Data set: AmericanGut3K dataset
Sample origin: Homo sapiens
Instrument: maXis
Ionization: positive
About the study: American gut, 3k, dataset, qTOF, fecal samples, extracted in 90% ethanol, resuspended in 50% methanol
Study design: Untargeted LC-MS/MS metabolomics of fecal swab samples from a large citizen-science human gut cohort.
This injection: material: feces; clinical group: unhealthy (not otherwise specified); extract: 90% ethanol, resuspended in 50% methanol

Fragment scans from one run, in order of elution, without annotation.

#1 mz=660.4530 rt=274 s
m/z|intensity
660.4531|1.00
89.0583|0.25
346.1490|0.22
87.0437|0.19
558.2575|0.18
149.1316|0.14
648.7648|0.13
221.1333|0.13
117.0881|0.12
543.3817|0.12
359.2598|0.12
643.4259|0.12
644.4456|0.12
135.0750|0.11
349.1816|0.11
81.0270|0.10
307.1974|0.10
586.2851|0.10
595.0834|0.10
616.2451|0.10
625.9970|0.10
217.2012|0.10
605.9145|0.10
658.7040|0.10
107.0857|0.09
255.1069|0.09
194.9922|0.09
541.5837|0.09

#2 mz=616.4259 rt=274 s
m/z|intensity
393.9719|1.00
616.4244|0.79
558.0219|0.48
540.0073|0.46
243.9409|0.44
475.9983|0.38
247.9304|0.36
211.1686|0.35
204.9725|0.35
212.9168|0.35
246.9217|0.35
269.9398|0.33
221.1381|0.31
210.9217|0.31
267.9447|0.31
244.9239|0.30
133.0806|0.27
274.9301|0.26
329.9594|0.24
477.9841|0.24
232.9253|0.23
183.1357|0.22
208.9230|0.21
245.9358|0.21
287.9512|0.21
290.9287|0.21
285.8428|0.21
272.9383|0.20

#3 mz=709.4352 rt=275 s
m/z|intensity
709.4361|1.00
133.0878|0.12
177.1126|0.10
706.4788|0.09
425.2187|0.06
119.0845|0.06
616.2084|0.06
115.0754|0.05
258.1557|0.05
305.1673|0.05
497.9988|0.05
609.1099|0.05
707.4223|0.05
343.1860|0.05
168.0804|0.05
588.2407|0.05
691.1897|0.05
178.9126|0.05
239.0934|0.05
294.1569|0.05
686.3350|0.05
707.5489|0.05
107.0470|0.05
260.1492|0.05
510.7493|0.05
637.3423|0.05
664.4437|0.05
382.1362|0.05

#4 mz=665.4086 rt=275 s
m/z|intensity
665.4046|1.00
102.0636|0.19
188.1019|0.16
133.0858|0.11
377.1613|0.11
183.0385|0.10
276.1578|0.10
588.0203|0.10
221.1390|0.10
369.3333|0.10
416.2422|0.10
293.0529|0.10
195.0451|0.09
305.1432|0.09
329.2750|0.09
407.2867|0.09
659.0493|0.09
199.1173|0.09
199.0771|0.09
543.1348|0.09
534.2386|0.08
605.9785|0.08
254.1372|0.08
384.1365|0.08
451.4364|0.08
127.0670|0.07
603.3677|0.07
618.7897|0.07

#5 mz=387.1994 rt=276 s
m/z|intensity
387.1992|1.00
366.2192|0.09
385.3487|0.08
183.0672|0.07
375.0585|0.07
339.1323|0.06
369.2538|0.06
195.1189|0.06
269.0013|0.06
285.2427|0.05
353.9741|0.05
149.0583|0.05
267.0504|0.05
372.3361|0.05
384.7758|0.05
171.0855|0.05
351.2426|0.05
385.0712|0.05
151.0347|0.05
200.1070|0.05
223.1684|0.05
187.1050|0.04
233.1345|0.04
286.0072|0.04
319.1298|0.04
327.1782|0.04
349.1495|0.04
367.1622|0.04

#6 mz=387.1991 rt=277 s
m/z|intensity
387.1994|1.00
341.2009|0.12
385.3028|0.09
385.2277|0.07
236.1404|0.07
247.1410|0.06
266.1718|0.05
317.2192|0.05
226.0826|0.05
367.1848|0.05
133.0873|0.05
259.1253|0.05
285.8592|0.05
324.2523|0.04
93.0669|0.04
132.9539|0.04
149.1352|0.04
199.0304|0.04
335.2209|0.04
341.1240|0.04
346.7014|0.04
99.0410|0.04
123.0780|0.04
147.0803|0.04
284.2590|0.04
311.0457|0.04
329.1709|0.04
365.8803|0.03

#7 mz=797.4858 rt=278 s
m/z|intensity
797.4872|1.00
271.9865|0.12
187.1152|0.11
218.1027|0.10
360.1892|0.10
279.1937|0.09
195.0224|0.09
361.2348|0.09
758.9809|0.09
453.3162|0.09
756.4032|0.09
476.1382|0.08
779.4725|0.08
356.9169|0.08
396.1147|0.08
92.0797|0.08
565.0456|0.08
794.5479|0.08
241.1119|0.07
399.1401|0.07
467.2952|0.07
716.5372|0.07
199.9851|0.07
265.2216|0.07
465.1849|0.07
512.1932|0.07
636.0638|0.06
749.6185|0.06

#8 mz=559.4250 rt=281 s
m/z|intensity
541.4008|1.00
117.0901|0.50
233.1698|0.40
542.4065|0.27
559.4211|0.26
175.1314|0.19
539.2734|0.18
556.8783|0.16
115.0813|0.14
318.1139|0.14
175.0994|0.14
193.1525|0.14
402.7444|0.14
497.0309|0.14
131.0661|0.13
422.6811|0.13
133.0883|0.12
189.1689|0.12
261.1917|0.12
292.9623|0.12
456.1756|0.12
231.7816|0.12
291.2163|0.12
369.4306|0.11
101.0546|0.11
534.4562|0.11
211.9050|0.11
278.0633|0.11

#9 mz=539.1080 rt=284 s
m/z|intensity
539.1104|1.00
117.0898|0.56
480.0979|0.27
175.1285|0.24
418.2879|0.16
407.2814|0.15
423.0658|0.13
524.3269|0.13
327.2094|0.13
133.0851|0.12
221.1360|0.12
424.4461|0.11
521.6896|0.11
164.9205|0.11
149.1372|0.11
151.0711|0.11
211.1495|0.11
233.1691|0.11
244.1450|0.11
178.1269|0.10
444.2904|0.10
472.2077|0.10
506.4202|0.10
139.1414|0.10
243.0917|0.10
251.1960|0.10
289.1767|0.10
341.2203|0.10

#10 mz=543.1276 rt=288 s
m/z|intensity
541.1301|1.00
452.1009|0.18
541.2714|0.17
483.1188|0.14
175.1312|0.10
384.7702|0.10
534.1417|0.09
266.0472|0.08
117.0888|0.08
343.6538|0.08
179.0076|0.08
162.1076|0.07
362.9874|0.07
453.1060|0.07
462.9830|0.07
114.0754|0.07
484.1138|0.07
162.9934|0.07
460.1686|0.07
350.1626|0.07
523.3818|0.07
355.0674|0.06
195.0983|0.06
319.0778|0.06
381.0890|0.06
454.0922|0.06
170.0247|0.06
208.0596|0.06

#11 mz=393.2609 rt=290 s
m/z|intensity
393.2624|1.00
330.2019|0.09
391.2331|0.07
360.2482|0.07
268.1358|0.07
107.0681|0.06
377.2097|0.06
228.1143|0.06
283.1146|0.06
135.1169|0.06
311.2043|0.05
367.6693|0.05
145.0644|0.05
202.0869|0.05
279.0065|0.04
317.2446|0.04
335.1798|0.04
367.7111|0.04
247.9264|0.04
373.1700|0.04
206.1624|0.04
333.2362|0.03
369.4534|0.03
255.1390|0.03
374.2164|0.03
333.2052|0.03
334.2436|0.03
378.1022|0.03

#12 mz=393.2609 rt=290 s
m/z|intensity
393.2608|1.00
391.2081|0.14
391.2500|0.10
374.2252|0.10
341.2445|0.10
358.0320|0.10
134.9883|0.08
348.0067|0.08
138.9816|0.07
391.1508|0.07
81.0707|0.07
231.1163|0.07
266.0428|0.07
337.1846|0.07
303.1797|0.07
328.3018|0.07
384.2908|0.07
371.1697|0.06
276.1965|0.06
313.0020|0.06
217.0083|0.05
134.0436|0.05
297.1996|0.05
341.8688|0.05
309.2780|0.05
335.2151|0.05
339.2399|0.05
351.2451|0.04

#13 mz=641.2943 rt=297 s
m/z|intensity
343.1310|1.00
344.1276|0.13
89.0617|0.11
240.2623|0.11
146.0937|0.10
606.6096|0.08
455.1598|0.07
357.1795|0.07
323.1483|0.06
622.3576|0.06
162.8134|0.06
364.1933|0.06
313.2614|0.06
575.9886|0.06
141.0861|0.06
155.0118|0.06
409.1544|0.06
460.3494|0.06
641.2987|0.05
77.0609|0.05
315.2301|0.05
633.0077|0.05
115.0851|0.05
274.1148|0.05
311.2542|0.05
397.2183|0.05
423.2626|0.05
621.4280|0.05

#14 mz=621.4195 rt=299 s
m/z|intensity
621.4158|1.00
540.0061|0.43
245.9359|0.20
393.9721|0.19
558.0158|0.18
475.9925|0.17
289.9438|0.16
477.9860|0.13
331.9507|0.12
413.9780|0.11
351.9582|0.11
290.9274|0.11
329.9554|0.10
243.9411|0.10
287.9480|0.10
247.9308|0.09
291.9383|0.09
248.9177|0.08
455.9907|0.08
269.9362|0.07
267.9430|0.07
292.9264|0.06
265.9453|0.06
353.9563|0.06
285.9520|0.06
274.9330|0.06
311.9493|0.05
415.9729|0.05

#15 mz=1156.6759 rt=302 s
m/z|intensity
1156.6775|1.00
601.3742|0.28
538.3217|0.27
212.1615|0.23
858.4885|0.20
232.0937|0.19
425.2483|0.17
325.1884|0.16
443.2551|0.16
1154.1096|0.14
240.1339|0.13
310.2089|0.13
441.2552|0.12
855.4499|0.12
488.2707|0.11
670.4056|0.11
602.3664|0.11
970.5794|0.11
258.1142|0.10
428.2287|0.10
556.3246|0.10
621.9941|0.10
1073.5571|0.10
356.2125|0.10
488.3225|0.10
426.2436|0.09
610.3002|0.09
839.4755|0.09

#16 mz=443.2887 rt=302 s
m/z|intensity
443.2911|1.00
441.3694|0.12
189.1325|0.12
409.2640|0.10
173.1326|0.10
136.1183|0.08
429.2592|0.08
440.9565|0.08
288.1953|0.07
375.1124|0.07
398.1833|0.07
225.0403|0.06
299.2363|0.06
424.2445|0.06
214.1296|0.06
285.1967|0.06
395.1950|0.06
261.1720|0.05
377.2031|0.05
438.1574|0.05
79.0587|0.05
220.0166|0.05
283.0790|0.05
197.1205|0.05
318.1944|0.05
391.1458|0.05
418.1530|0.05
202.1618|0.05

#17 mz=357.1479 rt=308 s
m/z|intensity
357.1486|1.00
355.2372|0.19
314.1994|0.14
332.2104|0.14
96.0516|0.11
151.0322|0.10
273.1605|0.10
116.0026|0.09
81.0697|0.09
133.0979|0.09
185.1098|0.08
264.0738|0.08
336.2844|0.08
85.1019|0.08
338.3072|0.08
320.0222|0.08
121.0989|0.07
235.1392|0.07
333.1955|0.07
223.0121|0.07
85.0279|0.06
194.1532|0.06
298.1016|0.06
355.1557|0.06
304.2620|0.05
355.1911|0.05
355.2841|0.05

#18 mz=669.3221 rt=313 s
m/z|intensity
357.1467|1.00
358.1529|0.19
359.1430|0.15
190.1172|0.07
88.0491|0.06
199.1251|0.06
166.1161|0.06
336.2462|0.06
193.1121|0.05
360.1562|0.05
384.2490|0.05
622.3563|0.05
295.0879|0.05
376.1723|0.05
641.2513|0.05
397.2177|0.05
213.1219|0.05
666.3031|0.05
219.1613|0.04
260.0035|0.04
515.2941|0.04
525.3465|0.04
662.3052|0.04
133.0706|0.04
383.1875|0.04
494.3121|0.04

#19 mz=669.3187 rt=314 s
m/z|intensity
357.1474|1.00
358.1479|0.25
131.0677|0.10
359.1460|0.06
189.1096|0.05
337.1865|0.05
320.3019|0.04
489.3443|0.04
666.0527|0.04
666.8018|0.04

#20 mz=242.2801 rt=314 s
m/z|intensity
202.2134|1.00
81.0755|0.73
141.1264|0.50
147.0910|0.44
220.2001|0.44
207.1743|0.42
226.2202|0.42
116.9635|0.35
119.0263|0.31
125.1581|0.31

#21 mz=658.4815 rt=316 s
m/z|intensity
117.0895|1.00
175.1351|0.84
233.1738|0.55
234.1781|0.24
349.2572|0.22
616.1691|0.15
357.1514|0.13
658.4865|0.12
498.1320|0.12
557.1588|0.10
499.1525|0.09
118.0899|0.09
291.2151|0.09
618.1663|0.09
617.1897|0.08
343.2572|0.07
344.1344|0.07
499.2811|0.07
221.1347|0.07
527.0708|0.07
121.0651|0.07
224.1905|0.07
640.4864|0.07
189.0384|0.07
409.2170|0.07
540.3925|0.07
285.0901|0.07
176.1296|0.06

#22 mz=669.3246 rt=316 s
m/z|intensity
357.1468|1.00
358.1511|0.36
117.0902|0.13
359.1480|0.11
131.0691|0.10
189.1154|0.10
323.2116|0.09
666.0567|0.09
339.1989|0.07
340.2903|0.07
119.0883|0.06
261.1940|0.06
667.3474|0.06
337.8741|0.05
423.1938|0.05
99.0793|0.05
375.1657|0.05
243.1538|0.05
301.8451|0.05
357.0833|0.05
435.2819|0.04
638.4290|0.04
480.2651|0.04
257.9623|0.04
461.3388|0.04

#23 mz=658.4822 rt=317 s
m/z|intensity
117.0902|1.00
175.1319|0.70
233.1749|0.34
616.1855|0.27
291.2118|0.12
173.1234|0.11
292.2226|0.11
407.3094|0.10
99.0805|0.08
349.2569|0.07
465.3375|0.07
498.5891|0.07
131.0834|0.07
309.2298|0.07
77.0614|0.06
658.4891|0.06
557.1612|0.06
183.1837|0.06
193.1497|0.06
234.1754|0.06
335.1690|0.05
387.6808|0.05
656.0317|0.05
591.6791|0.05
176.1342|0.05
614.1807|0.05
318.1988|0.05
339.2667|0.05

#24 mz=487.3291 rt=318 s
m/z|intensity
419.1766|1.00
439.1979|0.65
217.1519|0.38
442.2217|0.37
433.2082|0.34
95.0743|0.32
442.1518|0.32
443.1896|0.31
375.1784|0.29
302.0137|0.28
202.0469|0.28
365.9767|0.27
378.0634|0.26
485.2761|0.26
86.0873|0.24
327.0032|0.24
155.0066|0.23
268.9866|0.23
357.1755|0.23
384.1748|0.23
434.2053|0.23
145.0490|0.22
297.1503|0.22
313.2669|0.22
147.1145|0.22
172.0180|0.22
175.1245|0.22
262.9591|0.22

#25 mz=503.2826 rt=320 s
m/z|intensity
503.2797|1.00
501.3408|0.15
457.2822|0.12
460.2534|0.10
256.9398|0.08
109.1042|0.08
421.3130|0.08
459.1742|0.08
166.0613|0.07
464.1282|0.07
155.1013|0.07
177.1132|0.07
211.1430|0.06
461.1762|0.06
501.2185|0.06
218.9892|0.06
225.1621|0.06
454.1983|0.06
196.1330|0.06
257.9602|0.06
456.0834|0.06
176.9956|0.05
195.0019|0.05
432.3503|0.05
109.0735|0.05
133.0813|0.05
347.2016|0.05
205.1028|0.05

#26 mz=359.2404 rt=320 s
m/z|intensity
359.2401|1.00
357.1481|0.44
341.2475|0.04
350.0312|0.04
147.0840|0.04
239.2429|0.04
319.2284|0.03
187.1451|0.03
203.0898|0.03
129.0714|0.03
213.1623|0.03
323.2240|0.03
322.3998|0.03
277.2171|0.02
356.7315|0.02
357.2826|0.02
257.2285|0.02
255.2245|0.02
131.0848|0.02
173.1276|0.02
356.9217|0.02

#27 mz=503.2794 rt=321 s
m/z|intensity
503.2808|1.00
501.3367|0.45
168.0945|0.14
457.2703|0.14
341.1863|0.13
458.1747|0.13
461.1771|0.13
89.0615|0.11
276.7066|0.11
387.0262|0.11
121.1031|0.10
359.1528|0.10
301.0129|0.09
379.2396|0.09
83.0845|0.09
84.0836|0.08
185.0065|0.08
357.1376|0.08
481.1846|0.08
448.1429|0.08
489.3259|0.08
240.1999|0.08
457.1995|0.08
195.0047|0.07
466.1790|0.07
486.3607|0.07
501.2699|0.07
353.2311|0.07

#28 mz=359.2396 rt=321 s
m/z|intensity
359.2384|1.00
357.1496|0.43
342.2181|0.08
121.0644|0.08
341.2588|0.08
79.0053|0.07
109.1006|0.07
141.1237|0.06
265.2080|0.06
171.1188|0.06
205.1569|0.06
340.2326|0.06
219.1510|0.05
223.1522|0.05
324.2497|0.05
81.0717|0.05
135.0802|0.05
270.1934|0.05
145.0481|0.05
264.2330|0.05

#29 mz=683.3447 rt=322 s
m/z|intensity
357.1481|1.00
371.1624|0.75
372.1713|0.26
680.4687|0.25
681.4478|0.18
81.0733|0.16
358.1291|0.14
395.2610|0.14
353.1835|0.13
190.1218|0.12
294.7402|0.11
651.4028|0.11
665.0710|0.11
87.0365|0.11
373.1324|0.10
440.2759|0.10
175.0952|0.10
245.2239|0.10
274.9718|0.10
680.4222|0.10
375.1566|0.10
191.1438|0.09
348.1664|0.09
357.0949|0.09
505.1669|0.09
665.4037|0.09
639.3665|0.09
161.1325|0.08

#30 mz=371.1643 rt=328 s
m/z|intensity
371.1634|1.00
301.2549|0.11
91.0540|0.11
105.0686|0.08
281.0506|0.08
346.2051|0.08
235.1657|0.07
124.0883|0.07
347.2058|0.07
161.1289|0.07
215.1731|0.07
213.0576|0.05
319.2749|0.05
356.2756|0.05
201.0086|0.05
357.2231|0.05
183.9739|0.05
330.0381|0.05
191.1011|0.04
369.1433|0.04

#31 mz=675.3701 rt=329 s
m/z|intensity
349.1797|1.00
177.1072|0.19
133.0877|0.16
367.2064|0.15
350.1821|0.14
171.0992|0.10
636.3307|0.09
593.8491|0.08
357.1612|0.08
411.2106|0.08
232.1236|0.08
336.9931|0.08
538.9434|0.08
314.9907|0.08
335.1765|0.07
642.2373|0.07
90.0610|0.07
406.0269|0.07
592.3667|0.07
672.3652|0.07
123.0819|0.07
81.0715|0.07
353.2839|0.07
201.1596|0.06
261.1287|0.06
350.2520|0.06
219.1233|0.06
293.1571|0.06

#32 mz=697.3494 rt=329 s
m/z|intensity
371.1637|1.00
357.1460|0.11
349.1822|0.11
133.0882|0.08
357.1249|0.07
373.1596|0.07
373.1184|0.07
177.1203|0.06
372.1680|0.06
374.1121|0.06
385.1783|0.06
164.1012|0.05
388.1407|0.05
401.3033|0.05
210.0721|0.05
355.1196|0.05
578.2867|0.05
530.3964|0.05
564.3365|0.05
102.0679|0.04
373.2270|0.04
693.4418|0.04
85.1026|0.04
694.4794|0.04
99.0462|0.04
389.1087|0.04

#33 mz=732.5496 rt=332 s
m/z|intensity
732.5511|1.00
175.1363|0.47
131.0689|0.42
715.5062|0.30
117.0892|0.25
371.1587|0.20
405.1840|0.17
197.1284|0.13
305.1699|0.12
258.1356|0.11
730.4623|0.11
730.5232|0.10
184.0708|0.10
337.1972|0.10
544.2324|0.10
730.9691|0.10
340.2143|0.10
560.2753|0.10
523.3797|0.09
199.1259|0.09
237.0951|0.09
261.1969|0.09
281.0803|0.08
371.0863|0.08
89.0602|0.08
729.3475|0.08
118.0956|0.08
197.0264|0.08

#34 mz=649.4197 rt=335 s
m/z|intensity
649.4131|1.00
155.0133|0.47
234.9742|0.33
133.0845|0.17
291.0065|0.17
603.4023|0.17
345.2129|0.17
325.2725|0.17
211.0340|0.16
229.0467|0.14
631.3017|0.12
199.1259|0.12
321.1810|0.11
647.3194|0.11
647.4244|0.11
327.1962|0.10
585.2643|0.10
87.0399|0.10
131.0651|0.10
165.0857|0.10
383.6663|0.10
502.1781|0.10
595.3547|0.10
608.2463|0.10
136.9996|0.09
510.0918|0.09
178.1152|0.09
207.0816|0.09

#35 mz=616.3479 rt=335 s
m/z|intensity
616.3564|1.00
331.9590|0.92
245.9371|0.86
393.9688|0.83
286.0722|0.79
204.9728|0.78
540.0001|0.66
287.9563|0.55
558.0153|0.55
269.9380|0.53
246.9179|0.52
267.9415|0.52
349.9630|0.51
206.9668|0.51
455.9842|0.51
477.9922|0.50
274.9297|0.48
292.9148|0.47
263.9450|0.45
289.9408|0.45
285.9537|0.44
243.0246|0.40
243.9384|0.39
247.9270|0.39
229.9261|0.37
309.9415|0.37
525.2972|0.35
142.0332|0.34

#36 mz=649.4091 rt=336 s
m/z|intensity
649.4089|1.00
234.9814|0.13
647.4531|0.13
646.4633|0.11
467.2826|0.09
647.4265|0.09
485.3464|0.09
647.2703|0.08
495.3058|0.08
631.3030|0.08
88.0461|0.07
144.0695|0.07
345.2100|0.07
613.2816|0.07
645.2475|0.07
212.0389|0.07
321.1186|0.07
427.2198|0.07
133.0831|0.07
557.2488|0.07
436.9420|0.06
89.0611|0.06
327.2015|0.06
414.2389|0.06
119.0856|0.06
155.0087|0.06
628.2582|0.06
91.0509|0.06

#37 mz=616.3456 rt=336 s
m/z|intensity
245.9370|1.00
331.9490|0.84
475.9840|0.83
246.9224|0.82
393.9670|0.75
540.0061|0.72
616.3491|0.62
274.9336|0.60
247.9335|0.57
269.9379|0.54
267.9390|0.51
133.0851|0.50
254.9218|0.48
243.9422|0.44
244.9247|0.44
455.9774|0.44
89.0609|0.40
329.9577|0.38
285.9489|0.36
477.9961|0.36
270.9194|0.33
287.9470|0.33
498.1499|0.31
165.9408|0.30
248.9197|0.30
333.9511|0.29
186.1197|0.28
414.9599|0.28

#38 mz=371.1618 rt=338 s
m/z|intensity
371.1595|1.00
111.0501|0.14
345.2100|0.13
87.0585|0.12
346.2002|0.12
83.0853|0.11
213.1671|0.10
348.0072|0.10
109.0981|0.10
111.1173|0.09
310.1653|0.09
134.0849|0.09
351.1984|0.09
91.0553|0.08
323.1894|0.08
145.0998|0.08
161.1246|0.08
121.0977|0.07
250.1827|0.07
252.2136|0.07
317.2428|0.06
220.1762|0.06
353.3240|0.05

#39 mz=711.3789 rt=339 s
m/z|intensity
371.1623|1.00
385.1808|0.80
386.1828|0.26
372.1655|0.22
89.0591|0.13
407.0078|0.12
256.1997|0.12
389.1721|0.11
367.1980|0.10
371.1108|0.10
353.1880|0.08
394.6716|0.08
664.5972|0.08
146.0926|0.08
80.0555|0.08
417.1765|0.08
438.1989|0.08
171.0042|0.08
403.2308|0.08
690.9102|0.08
81.0722|0.07
283.1807|0.07
648.2879|0.07
479.2552|0.07
685.8967|0.07
704.7339|0.07
144.0747|0.07
193.0452|0.07

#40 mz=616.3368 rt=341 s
m/z|intensity
286.0692|1.00
245.9350|0.88
89.0603|0.67
287.9417|0.63
133.0856|0.62
331.9514|0.58
274.9308|0.54
177.1135|0.49
243.9416|0.47
289.9398|0.46
329.9585|0.46
247.9344|0.43
241.9396|0.40
415.9710|0.39
212.9136|0.39
124.0815|0.32
227.9199|0.32
243.0252|0.31
290.9183|0.31
393.9750|0.31
311.9459|0.31
558.0242|0.31
185.9496|0.30
477.9900|0.30
540.0089|0.30
269.9418|0.29
333.9460|0.29
270.9218|0.27

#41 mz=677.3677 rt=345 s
m/z|intensity
677.3707|1.00
133.0843|0.11
80.0548|0.11
517.3467|0.10
259.1682|0.10
102.0660|0.09
214.1004|0.09
665.1320|0.09
353.3067|0.09
359.2278|0.09
674.7918|0.09
90.0572|0.09
235.0142|0.09
246.1312|0.09
121.0637|0.09
659.9291|0.09
113.0938|0.08
85.1011|0.08
167.0525|0.08
209.1193|0.08
237.1604|0.08
309.1751|0.08
165.0397|0.08
205.1587|0.08
246.9958|0.08
317.1364|0.08
469.1868|0.08
89.0590|0.07

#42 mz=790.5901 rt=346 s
m/z|intensity
790.5999|1.00
131.0714|0.54
693.4841|0.34
723.3609|0.26
175.1341|0.24
117.0910|0.23
433.1904|0.23
626.2002|0.18
753.4827|0.16
626.7503|0.15
786.8016|0.15
311.2388|0.14
549.4958|0.14
727.2779|0.14
773.5554|0.14
417.1441|0.13
104.0403|0.12
779.1484|0.12
90.0642|0.12
193.0078|0.12
728.4222|0.12
787.5139|0.12
168.0375|0.12
189.1117|0.12
365.1571|0.12
367.2834|0.12
115.0698|0.11
565.4173|0.11

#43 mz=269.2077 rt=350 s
m/z|intensity
269.2069|1.00
233.2257|0.20
79.0520|0.15
95.0837|0.14
135.1163|0.14
136.0628|0.08
137.1202|0.08
122.1004|0.08
83.0864|0.07
226.2579|0.07
151.1512|0.07
166.0626|0.07
155.1442|0.07
82.0719|0.06
179.1784|0.06
172.9496|0.05

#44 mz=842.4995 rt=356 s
m/z|intensity
502.2897|1.00
459.2444|0.36
839.4293|0.20
503.2854|0.16
460.2526|0.15
339.2989|0.10
840.4628|0.08
133.0923|0.08
502.2385|0.08
379.2897|0.07
776.3477|0.06
441.2285|0.06
840.4142|0.06
780.3898|0.05
480.2945|0.05
833.5337|0.05
527.1888|0.05
362.1282|0.05
840.3430|0.05
397.1742|0.05
692.4301|0.05
775.3937|0.05
838.5769|0.05
121.1049|0.04
601.3091|0.04
340.2973|0.04
505.2989|0.04
458.9112|0.04

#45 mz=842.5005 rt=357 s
m/z|intensity
502.2939|1.00
459.2460|0.28
503.2907|0.25
839.4366|0.22
840.4175|0.13
89.0609|0.12
195.0018|0.10
460.2552|0.07
189.1055|0.07
556.8398|0.06
760.3790|0.06
339.2855|0.05
682.7999|0.05
134.0895|0.05
80.0552|0.05
441.2449|0.05
501.2640|0.05
647.8994|0.05
713.7271|0.05
727.3755|0.05
802.3824|0.05
167.1049|0.05
196.1333|0.05
233.1911|0.05
238.1665|0.05
348.9986|0.05
433.2011|0.05
823.3406|0.05

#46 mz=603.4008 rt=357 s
m/z|intensity
603.4066|1.00
133.0861|0.29
341.2932|0.20
283.1706|0.17
220.1386|0.15
111.0736|0.14
556.3579|0.13
601.4059|0.13
125.1332|0.13
155.1849|0.13
435.2589|0.12
174.1351|0.12
115.0748|0.11
587.3643|0.11
599.8943|0.11
545.3342|0.11
95.0867|0.11
189.1108|0.11
288.1281|0.11
483.2824|0.11
556.8508|0.11
573.0196|0.11
121.0595|0.10
235.7958|0.10
318.1835|0.10
596.7057|0.10
124.0785|0.10
601.8786|0.10

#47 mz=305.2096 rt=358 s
m/z|intensity
305.2079|1.00
263.2001|0.47
303.3134|0.18
109.0641|0.12
235.1649|0.12
189.1289|0.12
137.1314|0.11
217.1430|0.11
149.1360|0.10
123.1126|0.09
241.2277|0.08
249.1538|0.08
161.0906|0.08
231.1710|0.08
203.1014|0.07
303.1746|0.07
261.2147|0.07
303.1348|0.07
179.1078|0.07
91.0531|0.06
243.1461|0.06
254.1196|0.05
303.0996|0.05
241.2509|0.05
303.2365|0.05

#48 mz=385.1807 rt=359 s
m/z|intensity
385.1808|1.00
342.2217|0.16
361.2188|0.15
235.1313|0.11
360.2339|0.09
359.2188|0.08
360.1959|0.07
91.0505|0.07
134.1091|0.07
224.1707|0.05
272.2620|0.05
327.2729|0.05
142.0756|0.04
383.2163|0.04

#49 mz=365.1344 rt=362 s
m/z|intensity
365.1361|1.00
356.0581|0.17
93.0705|0.12
145.0235|0.11
363.1757|0.10
159.0675|0.08
203.1888|0.08
213.0109|0.07
118.0852|0.06
222.0050|0.06
241.1962|0.06
170.9718|0.05
342.1347|0.05
218.1764|0.05

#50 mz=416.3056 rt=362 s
m/z|intensity
117.0900|1.00
175.1320|0.30
128.1530|0.16
375.0372|0.13
164.0966|0.10
271.1560|0.10
407.2943|0.10
395.7580|0.10
176.1376|0.09
195.0867|0.09
146.1105|0.09
165.0902|0.08
255.9661|0.08
414.3489|0.08
416.3019|0.08
357.2658|0.08
109.0990|0.08
149.1260|0.07
414.3144|0.07
203.8778|0.07
215.1431|0.06
141.1253|0.06
195.0183|0.06
204.2496|0.06
233.1726|0.06
333.0732|0.05

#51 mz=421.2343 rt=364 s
m/z|intensity
421.2280|1.00
419.2806|0.15
321.1471|0.10
222.9775|0.07
401.1426|0.06
419.1945|0.06
302.2903|0.06
203.0432|0.05
142.0885|0.05
88.0759|0.04
205.0919|0.04
318.1711|0.04
374.1117|0.04
401.3059|0.04
405.1193|0.04
221.0440|0.04
387.1429|0.04
287.2853|0.03
